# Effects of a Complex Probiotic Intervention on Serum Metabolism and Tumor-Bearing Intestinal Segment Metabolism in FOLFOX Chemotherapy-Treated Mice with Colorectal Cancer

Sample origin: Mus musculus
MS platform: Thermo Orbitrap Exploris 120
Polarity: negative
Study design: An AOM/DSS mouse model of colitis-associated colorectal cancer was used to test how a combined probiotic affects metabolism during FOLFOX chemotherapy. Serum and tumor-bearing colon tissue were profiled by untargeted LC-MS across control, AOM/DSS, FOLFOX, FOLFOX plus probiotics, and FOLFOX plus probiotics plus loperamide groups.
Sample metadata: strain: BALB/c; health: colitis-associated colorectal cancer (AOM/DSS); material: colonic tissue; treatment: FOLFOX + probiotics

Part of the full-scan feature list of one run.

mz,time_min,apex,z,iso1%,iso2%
236.991,1.76,1.5e5,-,-,-
526.293,1.77,5.5e5,-,-,-
556.316,1.77,5.2e5,-,-,-
98.021,1.77,4.7e5,-,-,-
142.025,1.77,4.5e5,-,-,-
98.394,1.77,4.4e5,-,-,-
340.059,1.77,4.3e5,-,-,-
376.096,1.77,3.4e5,-,-,-
455.111,1.77,3.1e5,-,-,-
362.041,1.77,3.0e5,-,-,-
183.027,1.77,2.7e5,-,-,-
365.013,1.77,2.7e5,-,-,-
644.355,1.77,2.2e5,-,-,-
798.410,1.77,2.2e5,-,-,-
294.178,1.77,1.9e5,-,-,-
619.370,1.77,1.9e5,-,-,-
684.346,1.77,1.7e5,-,-,-
367.098,1.77,1.4e5,-,-,-
581.363,1.78,1.0e6,-,-,-
907.529,1.78,9.6e5,1,49,-
528.308,1.78,8.6e5,1,31,-
583.335,1.78,7.8e5,1,28,-
488.313,1.78,6.0e5,1,33,-
740.369,1.78,5.4e5,1,31,-
541.323,1.78,5.2e5,1,31,-
867.537,1.78,5.1e5,1,64,-
547.274,1.78,3.6e5,-,-,-
485.090,1.78,3.0e5,-,-,-
742.383,1.78,3.0e5,-,-,-
486.296,1.78,2.6e5,-,-,-
656.338,1.78,2.6e5,-,-,-
796.395,1.78,2.4e5,-,-,-
563.248,1.78,2.4e5,-,-,-
86.024,1.78,2.3e5,-,-,-
520.255,1.78,2.0e5,-,-,-
546.315,1.78,1.6e5,-,-,-
276.017,1.78,1.6e5,-,-,-
125.899,1.78,1.6e5,-,-,-
654.323,1.79,5.0e5,1,37,-
158.060,1.79,4.5e5,-,-,-
98.171,1.79,4.1e5,-,-,-
386.075,1.79,4.0e5,-,-,-
693.380,1.79,3.9e5,-,-,-
544.300,1.79,3.8e5,-,-,-
95.025,1.79,3.6e5,-,-,-
843.537,1.79,3.5e5,1,53,-
630.385,1.79,3.1e5,-,-,-
666.358,1.79,2.5e5,-,-,-
360.158,1.79,2.4e5,-,-,-
970.522,1.79,2.2e5,-,-,-
112.015,1.79,2.2e5,-,-,-
577.360,1.79,1.8e5,-,-,-
254.113,1.79,1.7e5,-,-,-
622.367,1.79,1.4e5,-,-,-
98.395,1.80,1.7e6,-,-,-
581.319,1.80,1.2e6,1,25,-
275.022,1.80,1.0e6,-,-,-
554.301,1.80,8.5e5,1,30,19
109.040,1.80,7.8e5,-,-,-
98.506,1.80,7.7e5,-,-,-
106.041,1.80,7.3e5,-,-,-
226.082,1.80,7.2e5,-,-,-
967.548,1.80,5.5e5,1,44,-
423.153,1.80,4.9e5,-,-,-
243.134,1.80,4.1e5,-,-,-
286.103,1.80,4.0e5,-,-,-
913.574,1.80,3.7e5,1,63,-
148.040,1.80,3.6e5,-,-,-
580.323,1.80,3.3e5,-,-,-
983.522,1.80,2.8e5,-,-,-
1035.626,1.80,2.4e5,-,-,-
235.973,1.80,2.4e5,-,-,-
638.437,1.80,2.2e5,-,-,-
620.352,1.80,2.0e5,-,-,-
504.307,1.80,2.0e5,-,-,-
714.353,1.80,1.8e5,-,-,-
161.035,1.80,1.8e5,-,-,-
454.118,1.80,1.6e5,-,-,-
74.024,1.80,1.6e5,-,-,-
293.175,1.81,1.0e6,-,-,-
450.297,1.81,8.7e5,1,30,-
247.111,1.81,7.5e5,-,-,-
517.281,1.81,7.2e5,-,-,-
190.017,1.81,6.2e5,-,-,-
596.285,1.81,5.8e5,-,-,-
871.527,1.81,5.6e5,1,61,-
1033.613,1.81,5.2e5,-,-,-
977.586,1.81,4.7e5,-,-,-
777.382,1.81,3.8e5,-,-,-
112.999,1.81,3.1e5,-,-,-
502.290,1.81,3.0e5,-,-,-
599.258,1.81,3.0e5,-,-,-
87.020,1.81,3.0e5,-,-,-
612.258,1.81,2.9e5,-,-,-
572.240,1.81,2.8e5,-,-,-
615.232,1.81,2.7e5,-,-,-
1029.572,1.81,2.7e5,-,-,-
112.040,1.81,2.6e5,-,-,-
925.601,1.81,2.4e5,-,-,-
560.274,1.81,2.2e5,-,-,-
636.422,1.81,2.1e5,-,-,-
219.175,1.81,1.8e5,-,-,-
951.572,1.82,7.0e5,1,49,-
518.284,1.82,4.8e5,-,-,-
95.280,1.82,4.3e5,-,-,-
899.587,1.82,4.2e5,-,-,-
499.277,1.82,3.9e5,-,-,-
537.232,1.82,3.2e5,-,-,-
955.611,1.82,2.6e5,-,-,-
830.493,1.82,2.5e5,-,-,-
845.550,1.82,2.3e5,-,-,-
552.328,1.82,2.2e5,-,-,-
610.405,1.82,2.0e5,-,-,-
166.061,1.82,1.8e5,-,-,-
478.292,1.83,1.5e6,-,-,-
100.004,1.83,1.5e6,-,-,-
1037.578,1.83,1.2e6,1,59,31
670.356,1.83,1.2e6,1,42,-
832.508,1.83,1.1e6,-,-,-
652.310,1.83,9.3e5,-,-,-
616.345,1.83,6.4e5,1,45,-
608.391,1.83,6.3e5,-,-,-
873.574,1.83,5.5e5,-,-,-
855.498,1.83,4.6e5,1,84,-
676.310,1.83,4.0e5,-,-,-
92.726,1.83,4.0e5,-,-,-
1035.562,1.83,3.5e5,-,-,-
453.164,1.83,3.4e5,-,-,-
358.197,1.83,2.6e5,-,-,-
179.031,1.83,2.5e5,-,-,-
985.659,1.83,2.0e5,-,-,-
114.936,1.83,2.0e5,-,-,-
203.049,1.83,2.0e5,-,-,-
174.022,1.83,1.9e5,-,-,-
193.001,1.83,1.7e5,-,-,-
277.050,1.83,1.7e5,-,-,-
213.087,1.83,1.7e5,-,-,-
114.056,1.83,1.6e5,-,-,-
131.993,1.83,1.5e5,-,-,-
612.314,1.84,1.5e6,1,31,-
962.559,1.84,1.4e6,1,47,-
205.028,1.84,1.4e6,-,-,-
806.494,1.84,1.4e6,1,63,-
808.509,1.84,1.3e6,1,38,-
275.008,1.84,1.2e6,-,-,-
610.296,1.84,1.0e6,1,28,-
1009.547,1.84,9.7e5,1,70,-
250.038,1.84,9.0e5,-,-,-
630.325,1.84,8.7e5,-,-,-
986.558,1.84,8.2e5,1,55,-
1037.645,1.84,7.5e5,1,54,-
272.040,1.84,6.6e5,-,-,-
90.059,1.84,5.5e5,-,-,-
626.269,1.84,5.3e5,-,-,-
429.097,1.84,4.8e5,-,-,-
688.297,1.84,4.7e5,-,-,-
119.034,1.84,4.1e5,-,-,-
488.089,1.84,3.9e5,-,-,-
309.014,1.84,3.9e5,-,-,-
421.192,1.84,3.3e5,-,-,-
254.032,1.84,2.7e5,-,-,-
290.019,1.84,2.4e5,-,-,-
984.538,1.84,2.4e5,-,-,-
255.046,1.84,2.4e5,-,-,-
694.355,1.84,2.3e5,-,-,-
160.007,1.84,2.2e5,-,-,-
115.998,1.84,2.1e5,-,-,-
82.954,1.84,2.1e5,-,-,-
347.108,1.84,2.1e5,-,-,-
99.021,1.84,2.1e5,-,-,-
332.036,1.84,2.1e5,-,-,-
165.076,1.84,2.1e5,-,-,-
462.254,1.84,2.0e5,-,-,-
249.087,1.84,1.8e5,-,-,-
127.014,1.84,1.6e5,-,-,-
227.201,1.84,1.5e5,-,-,-
248.034,1.84,1.5e5,-,-,-
476.276,1.85,1.6e6,1,30,-
628.308,1.85,1.2e6,1,29,-
210.016,1.85,1.2e6,-,-,-
959.643,1.85,1.1e6,-,-,-
782.495,1.85,1.1e6,1,49,-
321.049,1.85,9.8e5,-,-,-
236.041,1.85,7.8e5,-,-,-
700.403,1.85,7.4e5,-,-,-
848.401,1.85,7.3e5,-,-,-
1011.561,1.85,7.0e5,-,-,-
1013.578,1.85,6.7e5,-,-,-
250.057,1.85,5.9e5,-,-,-
698.387,1.85,4.8e5,1,60,-
169.061,1.85,4.8e5,-,-,-
853.591,1.85,4.0e5,-,-,-
293.036,1.85,3.9e5,-,-,-
276.035,1.85,2.8e5,-,-,-
180.077,1.85,2.6e5,-,-,-
434.266,1.85,2.6e5,-,-,-
422.266,1.85,2.5e5,-,-,-
732.345,1.85,2.3e5,-,-,-
360.060,1.85,2.3e5,-,-,-
586.353,1.87,1.5e6,-,-,-
583.335,1.87,1.1e6,-,-,-
224.067,1.87,9.7e5,-,-,-
784.509,1.87,9.2e5,1,34,-
392.032,1.87,8.3e5,-,-,-
74.932,1.87,7.8e5,-,-,-
414.125,1.87,7.2e5,-,-,-
521.259,1.87,7.1e5,1,32,-
261.090,1.87,7.1e5,-,-,-
831.499,1.87,5.6e5,-,-,-
251.977,1.87,4.8e5,-,-,-
985.547,1.87,4.5e5,-,-,-
660.371,1.87,4.4e5,-,-,-
621.386,1.87,3.8e5,-,-,-
158.082,1.87,3.5e5,-,-,-
534.354,1.87,3.4e5,-,-,-
177.990,1.87,3.3e5,-,-,-
606.375,1.87,3.2e5,-,-,-
624.385,1.87,2.8e5,-,-,-
324.086,1.87,2.6e5,-,-,-
756.390,1.87,2.5e5,-,-,-
607.373,1.87,2.5e5,-,-,-
126.030,1.87,2.2e5,-,-,-
664.378,1.87,2.0e5,-,-,-
357.060,1.87,1.9e5,-,-,-
343.052,1.87,1.8e5,-,-,-
241.046,1.87,1.5e5,-,-,-
942.467,1.88,1.5e6,-,-,-
432.222,1.88,1.3e6,1,24,-
457.060,1.88,1.2e6,-,-,-
130.014,1.88,1.1e6,-,-,-
826.406,1.88,8.1e5,1,34,-
704.361,1.88,5.2e5,-,-,-
568.360,1.88,4.7e5,-,-,-
508.339,1.88,4.7e5,-,-,-
760.509,1.88,4.1e5,1,35,-
477.139,1.88,3.3e5,-,-,-
72.993,1.88,3.2e5,-,-,-
199.072,1.88,2.2e5,-,-,-
227.066,1.88,2.2e5,-,-,-
788.418,1.89,1.2e6,1,39,-
263.039,1.89,1.2e6,-,-,-
853.432,1.89,1.1e6,1,37,-
241.057,1.89,9.1e5,-,-,-
280.066,1.89,8.4e5,-,-,-
506.323,1.89,7.9e5,1,27,-
352.123,1.89,7.4e5,-,-,-
247.013,1.89,4.9e5,-,-,-
366.104,1.89,4.2e5,-,-,-
188.055,1.89,4.0e5,-,-,-
758.495,1.89,3.7e5,-,-,-
279.013,1.89,2.7e5,-,-,-
725.139,1.89,2.5e5,-,-,-
171.040,1.89,2.4e5,-,-,-
308.000,1.89,1.8e5,-,-,-
281.050,1.90,1.3e6,-,-,-
914.436,1.90,6.2e5,1,62,-
235.108,1.90,5.2e5,-,-,-
786.401,1.90,3.8e5,-,-,-
637.306,1.90,3.3e5,-,-,-
663.130,1.90,3.0e5,-,-,-
329.037,1.90,1.9e5,-,-,-
825.214,1.91,1.1e6,1,47,-
841.186,1.91,1.1e6,1,29,-
89.249,1.91,4.7e5,-,-,-
647.161,1.91,4.6e5,-,-,-
598.370,1.91,3.9e5,-,-,-
600.152,1.91,3.8e5,-,-,-
1093.294,1.91,3.1e5,-,-,-
530.171,1.91,2.6e5,-,-,-
620.166,1.91,1.9e5,-,-,-
397.057,1.91,1.9e5,-,-,-
89.412,1.91,1.6e5,-,-,-
135.032,1.92,9.7e5,-,-,-
608.354,1.92,6.8e5,-,-,-
305.046,1.92,6.5e5,-,-,-
504.307,1.92,4.6e5,-,-,-
352.088,1.92,4.6e5,-,-,-
839.209,1.92,3.6e5,-,-,-
339.074,1.92,3.2e5,-,-,-
84.712,1.92,2.9e5,-,-,-
874.416,1.92,2.8e5,-,-,-
1066.461,1.92,2.5e5,-,-,-
83.155,1.92,2.5e5,-,-,-
282.082,1.92,2.5e5,-,-,-
498.350,1.92,2.1e5,-,-,-
459.099,1.92,1.7e5,-,-,-
1038.449,1.92,1.6e5,-,-,-
630.325,1.93,1.5e6,1,23,-
453.164,1.93,9.2e5,-,-,-
975.638,1.93,8.3e5,1,30,-
1093.479,1.93,8.1e5,1,39,-
115.021,1.93,7.5e5,-,-,-
530.299,1.93,6.0e5,1,35,38
798.379,1.93,5.2e5,1,41,-
189.055,1.93,4.5e5,-,-,-
587.363,1.93,4.2e5,-,-,-
770.368,1.93,4.0e5,-,-,-
293.032,1.93,3.8e5,-,-,-
1052.465,1.93,3.7e5,-,-,-
485.083,1.93,3.4e5,-,-,-
696.369,1.93,3.2e5,-,-,-
396.063,1.93,3.2e5,-,-,-
670.318,1.93,3.2e5,-,-,-
672.334,1.93,3.1e5,-,-,-
959.606,1.93,2.9e5,-,-,-
304.052,1.93,2.7e5,-,-,-
293.149,1.93,2.6e5,-,-,-
768.354,1.93,2.4e5,-,-,-
593.354,1.93,2.1e5,-,-,-
760.386,1.93,2.0e5,-,-,-
367.097,1.93,2.0e5,-,-,-
265.118,1.94,1.6e6,-,-,-
1014.451,1.94,1.4e6,1,61,-
573.104,1.94,1.4e6,1,29,-
291.056,1.94,1.1e6,1,19,17
390.168,1.94,9.5e5,-,-,-
307.033,1.94,8.2e5,-,-,-
596.391,1.94,7.5e5,-,-,-
566.380,1.94,6.8e5,-,-,-
551.147,1.94,5.7e5,-,-,-
582.340,1.94,5.3e5,-,-,-
469.104,1.94,4.8e5,-,-,-
552.328,1.94,4.2e5,-,-,-
543.303,1.94,2.1e5,-,-,-
599.150,1.95,1.6e6,-,-,-
215.139,1.95,9.6e5,-,-,-
466.292,1.95,7.4e5,-,-,-
293.113,1.95,5.5e5,-,-,-
744.356,1.95,4.7e5,-,-,-
346.062,1.95,4.5e5,-,-,-
438.124,1.95,3.2e5,-,-,-
336.122,1.95,3.2e5,-,-,-
888.209,1.95,3.0e5,-,-,-
593.110,1.95,2.7e5,-,-,-
904.184,1.95,2.4e5,-,-,-
565.287,1.95,1.9e5,-,-,-
866.229,1.95,1.7e5,-,-,-
570.375,1.96,1.2e6,-,-,-
334.085,1.96,1.1e6,-,-,-
988.436,1.96,9.0e5,1,54,20
145.050,1.96,8.3e5,-,-,-
636.102,1.96,6.8e5,1,23,-
620.130,1.96,6.0e5,1,23,-
261.045,1.96,5.9e5,-,-,-
353.054,1.96,5.5e5,-,-,-
241.092,1.96,5.1e5,-,-,-
261.054,1.96,4.6e5,-,-,-
736.350,1.96,4.1e5,-,-,-
212.082,1.96,3.4e5,-,-,-
254.032,1.96,2.9e5,-,-,-
685.122,1.96,2.1e5,-,-,-
289.036,1.96,1.9e5,-,-,-
368.045,1.96,1.8e5,-,-,-
540.365,1.98,1.5e6,1,24,-
466.329,1.98,1.0e6,1,31,-
604.309,1.98,7.5e5,1,36,-
537.254,1.98,6.6e5,-,-,-
122.024,1.98,6.1e5,-,-,-
564.290,1.98,4.7e5,-,-,-
543.339,1.98,4.2e5,-,-,-
732.393,1.98,3.9e5,-,-,-
290.059,1.98,3.3e5,-,-,-
748.424,1.98,2.9e5,-,-,-
742.339,1.98,2.8e5,-,-,-
526.313,1.98,2.7e5,-,-,-
313.118,1.98,1.8e5,-,-,-
384.018,1.98,1.6e5,-,-,-
450.261,1.99,1.2e6,1,27,-
277.023,1.99,5.1e5,-,-,-
187.001,1.99,4.5e5,-,-,-
553.227,1.99,4.1e5,-,-,-
341.004,1.99,3.6e5,-,-,-
658.085,1.99,2.9e5,-,-,-
189.975,1.99,2.8e5,-,-,-
507.072,1.99,2.1e5,-,-,-
439.094,1.99,1.5e5,-,-,-
279.997,1.99,1.5e5,-,-,-
480.037,1.99,1.5e5,-,-,-
171.027,2.00,1.4e6,1,7,-
368.023,2.00,1.4e6,-,-,-
247.013,2.00,6.1e5,-,-,-
174.001,2.00,5.4e5,-,-,-
210.037,2.00,4.9e5,-,-,-
325.031,2.00,4.3e5,-,-,-
294.112,2.00,3.8e5,-,-,-
240.098,2.00,3.1e5,-,-,-
136.891,2.00,2.7e5,-,-,-
231.035,2.00,2.6e5,-,-,-
98.020,2.00,2.4e5,-,-,-
275.057,2.00,1.8e5,-,-,-
327.027,2.00,1.8e5,-,-,-
100.028,2.00,1.8e5,-,-,-
442.068,2.00,1.6e5,-,-,-
699.099,2.00,1.5e5,-,-,-
283.081,2.01,1.2e6,-,-,-
98.028,2.01,3.1e5,-,-,-
706.377,2.01,2.9e5,-,-,-
453.001,2.01,2.6e5,-,-,-
259.129,2.01,2.4e5,-,-,-
642.114,2.01,2.1e5,-,-,-
